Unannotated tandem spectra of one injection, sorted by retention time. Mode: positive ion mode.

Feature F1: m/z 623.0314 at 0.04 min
121.999 108
125.991 87
186.968 70
267.939 74
289.953 107
316.958 118
333.963 121
336.139 93
349.964 62
350.966 101
352.951 89
371.331 108
371.978 65
373.973 67
393.968 237
413.967 127
415.972 65
455.987 262
457.981 84
475.990 178
476.995 87
477.993 189
478.984 78
515.010 120
540.007 999
540.104 80
541.003 209
558.020 305
559.005 73
621.016 90
623.031 810

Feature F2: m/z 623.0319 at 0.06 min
123.997 96
124.012 97
125.992 79
204.912 100
248.979 83
269.943 78
274.924 65
284.792 87
285.950 97
294.983 93
309.948 114
311.988 90
329.950 79
332.997 126
351.963 96
352.943 101
372.956 67
373.965 72
383.803 104
391.972 67
393.967 196
395.964 126
411.977 126
413.974 172
415.971 115
455.988 303
456.991 105
475.997 136
477.987 261
478.988 86
540.007 698
540.947 96
541.006 105
558.015 311
559.014 89
623.031 999

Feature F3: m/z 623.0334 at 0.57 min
100.002 111
125.992 94
168.001 132
196.963 134
221.985 122
247.933 125
248.978 101
268.986 120
269.943 78
274.930 111
288.924 85
289.947 135
290.011 89
290.938 89
292.006 111
329.956 104
331.952 282
351.963 189
353.955 139
391.978 92
393.971 280
395.964 174
411.975 141
413.983 115
415.970 144
455.987 306
457.993 162
476.000 300
477.987 283
478.973 163
494.001 127
528.970 109
540.007 770
541.009 170
558.016 325
623.031 999

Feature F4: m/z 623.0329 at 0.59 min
125.990 88
164.069 101
164.148 121
183.956 111
233.018 98
246.923 118
269.978 99
270.972 164
274.927 170
288.931 105
291.950 82
310.992 81
331.957 217
354.939 101
366.973 101
380.853 98
391.983 142
393.968 254
413.974 169
414.968 141
415.977 138
416.963 105
434.962 98
435.788 98
455.988 155
457.979 124
458.026 93
475.996 293
477.987 619
478.992 142
529.919 104
540.007 759
541.024 141
558.019 347
620.100 108
623.031 999

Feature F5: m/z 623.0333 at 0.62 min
77.991 109
105.983 92
133.939 103
212.919 102
267.937 88
269.985 92
272.936 98
290.909 129
331.957 126
347.973 105
349.962 128
351.961 182
353.961 151
393.971 346
394.967 118
395.970 208
413.983 214
415.971 146
416.977 93
433.971 99
455.987 472
475.988 286
477.991 367
499.963 90
519.988 144
539.893 90
540.004 999
541.013 105
541.088 82
542.019 103
542.201 98
558.024 268
559.024 95
612.466 103
620.021 90
623.032 943

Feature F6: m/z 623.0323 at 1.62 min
123.997 98
125.992 197
145.023 98
197.849 90
245.938 88
250.000 88
290.931 127
309.956 98
310.025 114
333.951 198
334.013 92
351.956 141
352.949 100
371.964 98
373.975 88
393.972 231
394.944 95
413.978 368
414.969 204
415.975 171
416.959 92
434.963 115
436.859 88
455.987 183
475.994 227
477.991 263
491.929 92
511.012 109
533.506 114
537.121 88
538.015 92
540.008 918
541.006 148
558.014 493
620.829 117
623.032 999

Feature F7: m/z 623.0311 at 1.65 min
131.959 150
146.011 105
184.966 97
189.971 95
192.224 90
236.295 89
246.948 113
248.971 93
268.991 92
274.933 92
290.009 113
299.882 89
310.995 97
331.952 118
332.939 169
333.950 168
336.941 101
351.961 95
352.972 113
393.970 325
398.977 101
413.970 119
415.983 105
475.990 359
476.041 100
477.988 332
478.982 119
479.087 97
494.003 111
496.005 89
540.004 890
540.124 113
541.010 129
558.016 328
558.076 87
623.032 999

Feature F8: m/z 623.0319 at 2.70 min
189.008 116
206.972 111
228.988 109
231.994 112
243.940 112
248.993 98
290.010 120
292.926 101
309.990 107
313.951 149
352.950 101
353.945 114
355.702 109
367.976 105
372.965 103
391.982 254
393.972 256
412.004 103
412.876 103
413.978 232
416.957 140
455.988 243
456.958 120
457.985 160
475.995 248
477.994 551
478.038 232
478.992 143
479.827 103
540.004 858
540.070 140
541.016 118
558.016 199
562.584 121
620.418 111
623.032 999

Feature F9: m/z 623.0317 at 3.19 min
125.992 144
142.943 102
144.007 114
247.934 129
248.982 102
254.917 97
261.036 95
278.975 132
281.228 100
287.953 184
289.937 112
289.999 134
295.126 109
307.949 102
311.728 126
333.023 107
333.968 116
346.217 112
352.956 95
371.968 134
393.974 170
413.971 132
415.979 175
416.045 95
455.989 172
456.031 100
456.996 155
457.991 134
463.068 102
476.002 151
477.983 392
495.206 126
540.008 754
558.018 450
616.813 99
623.034 999

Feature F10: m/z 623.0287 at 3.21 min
89.991 142
122.994 123
165.987 130
184.912 148
247.934 125
248.970 128
259.131 102
264.943 128
268.985 123
290.919 107
291.915 128
292.918 150
300.095 111
331.960 228
334.926 102
352.941 104
353.956 104
393.966 190
415.971 243
433.886 102
455.983 165
457.825 123
457.979 105
475.989 289
477.986 571
494.006 182
494.715 123
496.999 100
537.919 104
540.005 571
558.013 199
559.004 119
576.632 123
602.018 102
620.571 111
623.032 999

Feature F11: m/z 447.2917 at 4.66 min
113.038 77
133.000 138
141.012 133
186.980 95
192.967 147
203.030 172
207.988 97
209.968 104
252.897 95
256.030 138
264.807 133
280.858 68
289.042 88
300.891 115
304.960 79
318.915 104
320.917 66
331.019 113
338.914 113
341.231 122
363.172 54
383.091 138
411.024 142
412.989 99
445.234 75
447.291 999

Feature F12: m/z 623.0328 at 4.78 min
125.990 57
172.167 67
188.006 62
191.003 77
195.096 62
269.939 59
285.961 73
289.942 79
307.897 57
308.937 61
309.972 61
351.957 92
352.947 68
353.962 67
354.908 59
358.952 67
369.182 63
373.975 59
386.722 74
393.970 126
413.976 102
414.971 62
415.972 195
430.996 72
455.988 142
475.994 179
477.991 142
478.993 58
493.994 61
495.999 75
540.006 338
558.022 180
559.013 93
586.435 58
619.552 63
623.030 999

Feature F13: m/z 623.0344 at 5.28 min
99.043 181
127.991 161
131.004 172
190.111 175
201.030 178
228.991 181
229.922 201
229.985 187
232.915 167
237.127 158
245.943 204
246.986 167
274.976 167
286.944 195
290.945 187
331.009 187
331.952 198
332.979 175
351.960 204
352.954 172
368.915 184
373.963 393
391.966 167
393.970 356
394.971 204
413.977 164
415.977 350
434.971 198
442.437 210
455.987 296
457.981 181
475.993 281
477.990 778
540.005 870
558.016 520
623.031 999

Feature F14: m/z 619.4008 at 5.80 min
124.001 333
136.080 281
174.975 230
206.972 182
227.805 365
233.003 186
242.087 214
268.911 230
269.942 206
287.944 178
291.950 357
316.951 178
351.958 182
371.974 266
395.979 182
403.135 238
411.981 242
415.973 242
448.907 202
455.974 202
473.789 182
476.010 341
477.985 630
478.995 230
483.810 238
491.017 226
520.009 222
527.002 290
529.963 222
530.119 194
540.009 999
541.010 190
543.665 182
558.009 281
559.007 182
619.394 317

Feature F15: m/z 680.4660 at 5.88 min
177.145 400
184.080 238
217.146 275
224.883 297
249.906 340
261.113 221
283.834 184
292.986 184
310.767 173
362.918 189
368.998 249
390.920 194
424.685 238
427.094 281
428.989 184
461.034 238
471.045 249
487.820 238
498.924 313
501.062 162
508.028 243
517.006 232
526.131 238
550.849 308
560.963 211
583.425 167
589.090 238
613.362 270
622.020 259
625.091 184
640.990 189
652.247 178
662.041 297
678.458 189
678.924 297
680.461 999

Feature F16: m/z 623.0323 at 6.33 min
120.884 133
125.988 154
128.987 120
164.987 128
223.047 133
227.223 137
227.987 126
244.925 135
248.920 150
267.004 122
268.932 124
311.949 156
329.956 225
354.959 137
359.258 148
393.975 308
394.031 139
394.970 141
413.977 231
416.961 214
424.959 156
429.256 169
430.806 126
455.980 267
456.075 141
476.001 180
476.992 135
477.989 387
494.021 133
538.006 148
538.048 124
540.008 712
541.017 289
556.617 133
558.014 355
623.029 999

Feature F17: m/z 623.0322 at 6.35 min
102.014 147
131.954 154
136.933 156
186.011 133
189.022 120
191.963 118
250.982 116
258.812 136
270.000 125
271.005 129
271.968 131
286.934 118
287.948 140
288.829 131
289.942 127
290.927 118
291.933 127
308.941 171
311.965 169
331.948 220
333.952 142
351.952 142
353.950 125
354.947 145
372.977 111
393.974 205
413.970 189
455.984 367
475.985 120
477.987 579
502.318 122
540.004 999
541.006 129
555.239 120
558.019 625
623.029 857

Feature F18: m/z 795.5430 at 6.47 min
102.062 81
117.092 152
162.054 122
175.135 99
223.101 115
224.933 141
250.910 131
291.222 136
319.220 104
323.175 90
361.892 129
368.842 81
398.026 102
447.329 141
484.970 138
516.088 76
518.014 72
522.934 111
563.150 111
583.055 99
592.162 74
606.543 97
622.930 125
650.507 81
653.527 72
659.118 113
669.493 90
681.064 113
684.045 92
693.211 78
713.082 125
717.074 83
737.002 111
777.162 74
785.992 115
795.542 999

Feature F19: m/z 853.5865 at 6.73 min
117.087 160
117.105 77
169.023 175
172.992 113
175.030 92
175.140 109
193.044 77
252.929 120
269.214 154
282.967 105
292.221 107
299.063 88
325.333 107
354.241 90
398.955 79
414.922 107
452.051 124
492.533 109
504.329 92
515.808 109
608.905 120
632.668 79
665.206 79
669.205 88
689.615 81
710.775 94
727.240 139
738.530 79
740.925 79
787.124 83
792.622 88
808.011 96
809.002 79
833.623 101
835.053 156
853.588 999

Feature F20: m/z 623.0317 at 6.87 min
109.106 207
125.996 217
147.120 187
177.026 214
184.077 207
186.964 187
218.778 194
227.990 294
287.954 257
299.056 231
312.009 207
316.994 231
329.953 187
331.958 194
333.000 264
333.948 197
349.963 210
371.963 421
393.984 374
413.975 277
415.801 194
415.967 254
456.983 194
457.995 187
458.838 187
475.995 294
477.989 361
485.386 220
540.007 999
541.007 261
558.016 384
571.521 190
586.974 231
620.381 277
621.411 220
623.033 842

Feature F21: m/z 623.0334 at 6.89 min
79.005 144
100.997 136
125.990 129
152.855 146
189.966 124
268.820 129
268.970 161
270.004 166
270.984 144
288.994 178
329.946 121
331.953 126
351.968 166
354.926 151
373.977 129
381.043 131
383.021 139
393.976 300
410.025 146
413.978 126
414.974 223
415.971 374
441.972 124
449.257 141
458.038 124
475.997 156
476.996 171
477.987 238
539.007 129
540.005 999
541.005 134
541.061 139
558.016 340
619.380 213
621.422 223
623.028 929

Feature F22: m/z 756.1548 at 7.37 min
142.950 131
176.033 65
184.072 999
185.077 75
203.086 61
244.092 109
247.079 82
259.108 78
264.098 63
307.269 65
354.076 85
358.255 73
384.126 78
415.136 58
453.234 60
455.862 97
467.157 63
470.350 65
472.150 61
483.788 87
491.161 63
503.115 61
508.892 63
514.332 63
521.462 66
544.684 61
588.303 65
614.543 61
617.545 206
618.532 80
661.621 60
711.469 92
738.983 56
740.513 58
753.514 77
754.539 140

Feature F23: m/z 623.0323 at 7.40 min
105.979 167
125.992 156
147.115 174
203.991 150
244.751 186
246.920 182
263.944 170
268.989 179
270.011 179
279.287 170
292.924 156
309.960 150
315.191 165
327.952 165
334.929 150
345.178 150
350.945 188
390.943 179
393.966 392
394.189 191
394.955 147
396.935 174
413.973 260
414.991 156
415.979 147
455.991 359
466.436 144
475.988 320
477.988 772
497.823 156
540.006 921
540.101 197
558.014 464
559.051 159
621.349 150
623.031 999

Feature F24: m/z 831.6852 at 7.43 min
98.060 166
132.105 121
184.074 999
184.104 116
186.079 107
202.122 92
242.997 163
248.246 130
254.816 147
256.960 88
327.139 144
390.016 92
401.779 85
413.211 88
450.366 78
478.217 123
499.714 85
516.093 90
549.324 116
575.505 85
577.529 80
578.499 144
601.135 76
603.521 92
609.302 69
645.588 73
688.643 135
689.656 102
690.643 69
710.324 92
718.619 80
732.965 123
776.497 109
804.389 78
808.991 95
813.690 116

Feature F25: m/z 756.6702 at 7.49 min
124.999 90
138.910 83
164.003 117
176.036 86
184.073 999
185.090 68
198.086 100
245.102 54
406.943 61
407.312 76
435.199 61
464.780 127
475.126 85
485.687 68
486.739 78
517.285 83
518.837 64
528.330 59
543.015 93
544.647 57
565.080 81
577.543 83
581.232 74
597.553 68
617.552 69
619.560 63
639.561 95
656.747 52
661.836 59
697.477 162
701.062 57
713.485 71
720.111 74
754.415 52
754.549 134
754.759 52

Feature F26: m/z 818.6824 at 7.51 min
98.983 104
184.072 999
185.087 85
244.142 108
254.839 69
267.196 111
282.850 77
302.154 121
448.957 75
456.762 79
465.856 71
478.325 117
492.364 75
509.857 69
512.090 125
513.328 60
522.675 94
531.153 83
554.555 90
576.516 63
577.524 81
624.886 85
632.967 77
633.582 100
641.009 115
676.651 60
679.021 77
755.579 77
757.569 69
759.852 88
766.183 75
769.477 123
782.090 85
797.677 69
814.506 94
818.688 73

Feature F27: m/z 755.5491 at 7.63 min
57.041 86
125.006 101
129.097 107
130.086 118
143.081 84
164.010 118
177.034 81
184.074 999
197.125 83
203.067 88
252.262 77
325.237 95
338.270 81
353.109 92
365.141 107
383.223 92
387.207 138
391.207 83
423.220 92
453.315 125
455.120 145
457.141 83
474.153 86
523.317 121
555.305 83
564.798 83
602.965 90
651.430 125
661.606 88
673.032 95
697.465 101
698.859 81
736.425 77
737.165 123
749.391 88
753.030 119

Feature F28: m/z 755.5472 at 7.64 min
86.095 91
115.077 109
129.100 97
146.983 135
164.007 82
176.033 71
184.074 999
184.110 71
185.080 73
203.087 63
219.001 68
229.118 64
232.088 65
244.092 67
256.829 88
259.112 63
265.817 94
286.139 83
309.228 67
344.994 83
365.266 63
367.267 68
378.757 63
387.195 79
428.170 73
428.697 107
487.021 71
542.234 67
563.493 77
592.545 88
617.540 83
624.023 65
655.582 88
659.527 89
720.336 82
755.542 70

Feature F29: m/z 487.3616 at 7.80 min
179.119 89
189.161 85
198.151 97
216.926 149
248.284 56
291.069 66
320.230 103
333.164 75
339.954 89
344.215 93
371.174 73
371.247 77
374.717 99
391.848 109
396.156 66
399.316 103
433.326 73
438.652 62
485.237 93
487.359 999

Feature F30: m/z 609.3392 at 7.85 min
82.944 71
96.923 79
140.063 72
178.128 57
184.075 79
291.239 57
298.812 63
314.179 49
329.124 67
342.293 50
371.170 72
384.208 82
423.837 75
430.765 60
464.883 60
479.975 51
493.354 61
527.216 60
537.808 54
576.317 79
601.711 50
604.083 72
605.481 39
607.326 53
609.340 999

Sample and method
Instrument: maXis
Study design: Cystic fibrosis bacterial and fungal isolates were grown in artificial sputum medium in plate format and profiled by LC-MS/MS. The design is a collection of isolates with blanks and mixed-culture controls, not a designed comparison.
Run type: blank
Project: CF Strains ASM Media
MassIVE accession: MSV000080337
